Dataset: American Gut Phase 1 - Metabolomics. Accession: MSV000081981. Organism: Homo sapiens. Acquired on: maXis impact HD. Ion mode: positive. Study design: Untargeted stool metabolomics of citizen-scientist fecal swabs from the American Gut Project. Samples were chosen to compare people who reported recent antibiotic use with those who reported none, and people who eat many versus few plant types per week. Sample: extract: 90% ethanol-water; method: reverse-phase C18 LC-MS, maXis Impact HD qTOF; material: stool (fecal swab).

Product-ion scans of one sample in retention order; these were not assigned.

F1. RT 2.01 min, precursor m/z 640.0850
205.9898   766 / 267.9881   589 / 383.0338   3535 / 401.0435   670 / 427.0223   2217 / 443.0392   756 / 444.0254   3064 / 445.0323   10000 / 446.0340   2059 / 463.0491   1339

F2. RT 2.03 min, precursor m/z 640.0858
178.0506   902 / 196.0649   937 / 267.9907   902 / 383.0328   3335 / 384.0388   972 / 401.0435   1958 / 427.0220   1755 / 444.0260   3574 / 445.0331   10000 / 446.0365   1993

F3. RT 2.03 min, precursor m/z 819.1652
208.0289   2485 / 226.0406   2368 / 270.0280   1362 / 385.0700   4463 / 403.0818   2737 / 429.0591   2773 / 447.0703   10000 / 448.0735   2925 / 624.1157   3127 / 625.1185   1328

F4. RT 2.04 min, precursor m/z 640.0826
196.0610   1102 / 383.0317   2252 / 384.0391   840 / 401.0407   889 / 427.0235   1716 / 443.0331   1309 / 444.0285   3452 / 445.0332   10000 / 446.0373   2830 / 463.0450   1600

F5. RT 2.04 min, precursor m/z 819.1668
190.0184   1548 / 208.0281   2031 / 226.0386   3203 / 385.0715   4036 / 403.0822   2673 / 429.0644   2678 / 447.0718   10000 / 448.0776   1868 / 624.1100   5039 / 625.1223   1567

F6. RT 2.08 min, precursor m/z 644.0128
431.3967   989 / 542.0112   764 / 601.7723   876 / 602.6487   854 / 606.1502   719 / 622.0488   854 / 631.9280   989 / 640.9876   1169 / 641.5115   966 / 644.0107   10000

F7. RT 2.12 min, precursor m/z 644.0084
180.0117   1345 / 292.0133   917 / 418.2863   917 / 519.8326   1162 / 526.8316   1009 / 554.4051   978 / 602.0396   1437 / 603.0170   1071 / 640.9964   2751 / 644.0117   10000

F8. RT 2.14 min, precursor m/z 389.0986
207.0559   1083 / 235.0490   1323 / 263.0458   2080 / 264.0484   556 / 291.0419   4756 / 309.0512   9658 / 310.0522   1528 / 327.0570   481 / 371.0860   2156 / 389.1006   10000

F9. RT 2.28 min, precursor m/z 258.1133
168.0823   1786 / 169.0829   893 / 196.1118   1904 / 202.7711   640 / 212.1088   1697 / 215.0924   536 / 240.0313   863 / 240.1039   10000 / 241.1053   2173 / 258.1124   7588

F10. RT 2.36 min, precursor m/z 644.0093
117.0670   574 / 298.0947   593 / 387.2215   1033 / 454.8365   574 / 545.0261   669 / 581.9948   956 / 602.0605   1109 / 641.0112   2295 / 642.1749   669 / 644.0062   10000

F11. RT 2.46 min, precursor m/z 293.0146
116.0656   667 / 134.9753   667 / 135.0811   559 / 144.0860   989 / 151.0758   731 / 199.9146   516 / 207.0919   860 / 226.8977   559 / 249.0977   559 / 293.0154   10000

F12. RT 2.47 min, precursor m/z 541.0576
156.0125   7515 / 157.0154   432 / 158.0134   427 / 177.9739   444 / 271.0330   10000 / 272.0377   1479 / 273.0280   1462

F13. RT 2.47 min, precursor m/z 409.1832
226.0597   664 / 349.1810   1266 / 360.9671   996 / 368.7099   685 / 371.9882   768 / 388.2521   809 / 396.0182   747 / 407.1903   5786 / 407.2913   768 / 409.1819   10000

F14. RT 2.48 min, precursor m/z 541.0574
156.0120   4890 / 157.0132   351 / 158.0106   302 / 271.0326   10000 / 272.0338   1351 / 273.0267   417

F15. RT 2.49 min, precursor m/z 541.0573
92.0458   556 / 156.0121   7808 / 157.0125   974 / 270.9035   526 / 271.0309   10000 / 272.0348   1051 / 273.0376   526 / 363.0081   634 / 457.4989   495 / 497.9648   510

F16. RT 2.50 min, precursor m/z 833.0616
228.1376   493 / 292.9543   504 / 293.0141   10000 / 293.1078   627 / 294.0170   1400 / 295.0075   1310 / 311.0248   1176 / 562.9405   537 / 563.0424   1825 / 613.0104   560

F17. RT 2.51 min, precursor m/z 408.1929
156.0077   1660 / 250.9699   1441 / 287.0842   1703 / 293.0284   1747 / 296.8726   1485 / 349.1837   9564 / 360.9586   1485 / 389.0675   1529 / 391.3588   1616 / 408.1956   10000

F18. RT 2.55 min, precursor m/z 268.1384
86.0974   10000 / 117.0558   820 / 134.0259   951 / 136.0403   754 / 156.0013   1213 / 165.0590   787 / 176.9245   754 / 177.1113   1016 / 232.0707   1082 / 251.2016   1016

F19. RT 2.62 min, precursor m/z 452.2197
209.1383   470 / 306.1729   376 / 315.1321   403 / 371.2953   483 / 392.0047   430 / 393.2118   5920 / 393.9375   403 / 394.2129   846 / 450.0638   376 / 452.2195   10000

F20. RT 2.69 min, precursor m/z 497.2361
194.9507   737 / 195.9854   648 / 242.1002   648 / 282.0567   648 / 335.9973   828 / 424.8189   648 / 443.0317   612 / 473.1044   612 / 495.2419   2212 / 497.2332   10000

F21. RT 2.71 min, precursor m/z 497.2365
256.9525   309 / 272.1591   317 / 437.2362   1888 / 491.9796   301 / 495.2420   10000 / 497.2375   3274

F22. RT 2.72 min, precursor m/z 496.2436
156.9854   560 / 225.1998   528 / 312.1436   544 / 321.1467   624 / 365.0471   624 / 422.1386   528 / 437.2378   3761 / 438.2422   1185 / 478.5092   528 / 496.2432   10000

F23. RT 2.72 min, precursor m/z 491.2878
89.0586   3015 / 103.0401   5361 / 133.0889   1855 / 147.0611   1624 / 177.1199   3276 / 437.2395   4871 / 470.1437   1392 / 473.2600   10000 / 474.2635   1768 / 491.2862   1710

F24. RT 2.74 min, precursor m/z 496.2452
126.0544   1766 / 182.0827   1285 / 302.8738   1124 / 434.2936   1124 / 437.2299   6624 / 438.2426   2168 / 475.2141   1164 / 477.2488   1847 / 493.3596   1244 / 496.2463   10000

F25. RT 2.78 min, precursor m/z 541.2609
298.0960   452 / 361.0403   581 / 365.6942   435 / 382.0333   532 / 411.4265   532 / 436.7668   435 / 506.1209   484 / 515.5528   516 / 539.2780   1807 / 541.2662   10000

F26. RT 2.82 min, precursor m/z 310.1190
123.0679   655 / 130.0669   3198 / 212.9843   616 / 265.0939   636 / 285.0757   578 / 292.1085   8862 / 292.1946   636 / 293.1081   1098 / 294.1009   636 / 310.1213   10000

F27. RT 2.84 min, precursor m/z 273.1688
141.0200   866 / 151.0753   866 / 163.1105   726 / 177.9816   950 / 191.0181   1089 / 199.9323   754 / 226.0702   782 / 236.0641   1006 / 246.0001   810 / 273.1696   10000

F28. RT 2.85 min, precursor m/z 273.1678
130.0686   823 / 176.9729   941 / 233.0851   529 / 251.8617   559 / 268.8761   676 / 271.0584   1059 / 273.1669   10000

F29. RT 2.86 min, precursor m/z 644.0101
324.9965   909 / 333.0742   802 / 459.1964   749 / 494.1570   883 / 518.9553   722 / 531.6556   883 / 599.1720   829 / 627.1475   829 / 641.5184   909 / 644.0114   10000

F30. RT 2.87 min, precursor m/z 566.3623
87.0436   404 / 89.0607   2339 / 133.0876   2566 / 177.1137   1014 / 221.1396   404 / 547.3328   5723 / 548.3354   1530 / 549.3389   434 / 564.3599   10000 / 566.3646   586
